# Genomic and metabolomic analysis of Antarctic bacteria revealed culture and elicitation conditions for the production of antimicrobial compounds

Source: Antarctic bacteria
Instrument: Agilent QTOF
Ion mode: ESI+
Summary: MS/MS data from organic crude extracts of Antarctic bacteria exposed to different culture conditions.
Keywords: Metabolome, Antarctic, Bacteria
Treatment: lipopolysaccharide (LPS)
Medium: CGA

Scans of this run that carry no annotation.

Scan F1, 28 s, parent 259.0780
[55.935,100%]
[56.949,5%]
[56.999,82%]
[59.006,26%]
[68.048,30%]
[71.009,40%]
[72.933,13%]
[73.022,31%]
[108.991,34%]

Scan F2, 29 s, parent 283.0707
[51.940,22%]
[53.941,49%]
[54.983,22%]
[56.963,100%]
[68.987,12%]
[70.954,33%]
[72.009,68%]
[72.936,19%]
[85.980,14%]
[100.950,85%]
[102.957,19%]
[109.073,23%]
[110.949,35%]
[110.971,19%]
[111.867,17%]
[135.873,26%]
[144.867,34%]
[186.896,54%]

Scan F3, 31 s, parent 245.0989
[70.064,100%]
[72.937,21%]
[77.036,25%]
[90.905,6%]
[98.956,19%]
[130.073,23%]

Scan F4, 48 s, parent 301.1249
[55.934,30%]
[65.042,17%]
[76.926,12%]
[77.037,100%]
[78.042,62%]
[91.053,57%]
[94.071,37%]
[105.052,23%]
[106.068,15%]
[112.895,45%]
[119.057,31%]
[120.059,50%]
[140.049,16%]
[146.066,18%]
[156.886,21%]
[165.064,22%]
[168.080,16%]
[178.014,35%]

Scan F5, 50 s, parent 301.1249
[51.940,22%]
[60.985,63%]
[65.036,81%]
[74.928,33%]
[77.040,100%]
[78.040,100%]
[93.053,30%]
[96.942,5%]
[101.003,52%]
[103.057,29%]
[119.007,48%]
[120.878,16%]
[126.894,26%]
[132.067,22%]
[143.932,47%]
[181.048,47%]

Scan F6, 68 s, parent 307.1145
[51.016,27%]
[55.047,42%]
[68.038,3%]
[70.055,44%]
[71.945,16%]
[72.925,18%]
[77.030,100%]
[83.053,12%]
[95.923,44%]
[97.970,16%]
[107.959,28%]
[117.040,31%]
[123.031,46%]
[154.041,24%]
[166.047,23%]
[167.059,17%]
[217.045,9%]

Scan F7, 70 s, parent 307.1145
[55.929,50%]
[57.926,25%]
[60.037,41%]
[63.015,44%]
[65.031,65%]
[68.038,28%]
[77.031,100%]
[89.925,21%]
[93.047,61%]
[94.054,25%]
[97.956,24%]
[115.041,32%]
[118.046,32%]
[143.046,47%]
[144.063,31%]
[151.981,25%]
[152.040,20%]
[230.954,31%]

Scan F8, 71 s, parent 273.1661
[52.987,20%]
[70.046,30%]
[77.019,45%]
[85.003,32%]
[104.020,20%]
[115.027,9%]
[127.024,21%]
[129.040,53%]
[131.026,100%]
[147.968,25%]
[151.020,16%]
[156.041,17%]
[157.044,74%]
[165.034,34%]
[172.071,27%]
[202.024,22%]
[204.033,84%]
[231.035,57%]

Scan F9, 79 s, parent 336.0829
[55.934,26%]
[56.942,12%]
[57.070,17%]
[68.048,15%]
[73.023,18%]
[78.042,18%]
[78.947,11%]
[92.049,31%]
[120.078,14%]
[130.062,100%]
[131.063,39%]
[136.072,12%]
[156.086,11%]
[156.972,14%]
[159.982,17%]
[164.948,29%]
[168.022,10%]
[195.089,24%]

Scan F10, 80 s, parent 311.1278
[77.036,16%]
[91.051,17%]
[113.037,41%]
[114.045,22%]
[115.051,19%]
[140.049,100%]
[165.067,15%]
[167.057,18%]
[189.067,28%]
[190.065,24%]
[216.078,19%]
[228.077,17%]
[238.062,28%]
[240.077,20%]
[255.086,22%]
[256.096,15%]
[265.072,19%]
[266.081,24%]

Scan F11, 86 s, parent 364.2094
[55.011,39%]
[55.048,100%]
[67.048,18%]
[77.029,28%]
[79.046,38%]
[81.059,16%]
[91.044,99%]
[93.059,17%]
[104.049,19%]
[105.057,33%]
[115.041,23%]
[119.071,36%]
[128.046,22%]
[129.056,34%]
[143.074,17%]
[146.054,21%]
[153.053,16%]
[185.078,19%]

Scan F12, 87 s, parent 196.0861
[51.017,41%]
[62.006,10%]
[63.016,86%]
[65.031,56%]
[75.014,36%]
[77.031,61%]
[78.038,19%]
[89.028,77%]
[90.032,13%]
[99.010,19%]
[101.027,13%]
[113.026,15%]
[114.033,14%]
[115.043,100%]
[116.043,18%]
[128.032,10%]
[140.033,17%]
[154.042,10%]
